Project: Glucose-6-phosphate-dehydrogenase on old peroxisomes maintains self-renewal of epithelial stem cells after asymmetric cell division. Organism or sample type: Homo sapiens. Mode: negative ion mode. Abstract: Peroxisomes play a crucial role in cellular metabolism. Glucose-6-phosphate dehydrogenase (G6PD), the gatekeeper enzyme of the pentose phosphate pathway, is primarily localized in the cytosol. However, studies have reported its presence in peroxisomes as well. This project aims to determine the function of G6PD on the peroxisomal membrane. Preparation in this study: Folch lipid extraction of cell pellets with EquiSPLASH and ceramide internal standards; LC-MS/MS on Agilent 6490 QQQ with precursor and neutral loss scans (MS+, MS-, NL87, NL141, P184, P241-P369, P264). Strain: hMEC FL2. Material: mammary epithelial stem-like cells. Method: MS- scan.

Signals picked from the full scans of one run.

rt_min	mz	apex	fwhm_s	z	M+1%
0.61	455.100	1.6e4	14	-	-
0.70	523.100	1.6e3	31	-	-
0.89	590.900	9.5e2	31	-	-
1.35	455.000	2.0e3	39	-	-
2.80	641.300	1.4e3	56	-	-
2.90	573.300	3.2e4	28	1	24
2.90	575.400	2.5e3	34	-	-
2.94	572.300	2.4e3	28	-	-
2.99	484.300	2.1e3	28	-	-
3.04	485.300	2.5e4	25	1	26
3.08	553.300	2.2e3	28	-	-
4.95	408.300	5.2e3	11	-	-
5.37	520.900	5.4e2	20	-	-
6.12	401.000	3.8e2	34	-	-
6.26	520.900	8.1e2	34	-	-
7.57	520.900	1.0e3	36	-	-
8.51	520.900	7.0e2	62	-	-
8.69	400.900	3.6e2	22	-	-
8.79	820.700	4.1e2	11	-	-
9.39	808.400	1.0e3	17	-	-
9.58	594.400	3.1e3	11	-	-
9.63	745.400	7.3e2	22	-	-
9.67	748.400	1.5e3	20	-	-
11.26	688.400	2.3e3	14	-	-
11.73	643.400	5.5e4	11	-	-
11.96	672.400	7.4e3	11	-	-
14.81	864.400	9.7e2	20	-	-
15.28	858.700	5.0e3	17	-	-
16.21	520.900	9.2e2	36	-	-
17.66	520.900	1.0e3	31	-	-
18.23	452.900	7.9e2	56	-	-
18.41	588.900	5.7e2	22	-	-
18.83	520.900	1.1e3	53	-	-
19.16	452.900	1.3e3	34	-	-
19.30	588.900	6.3e2	11	-	-
19.58	452.900	8.3e2	20	-	-
20.05	790.700	1.4e3	20	-	-
20.19	520.900	1.2e3	28	-	-
20.42	435.900	6.2e2	11	-	-
20.47	452.900	5.5e2	42	-	-
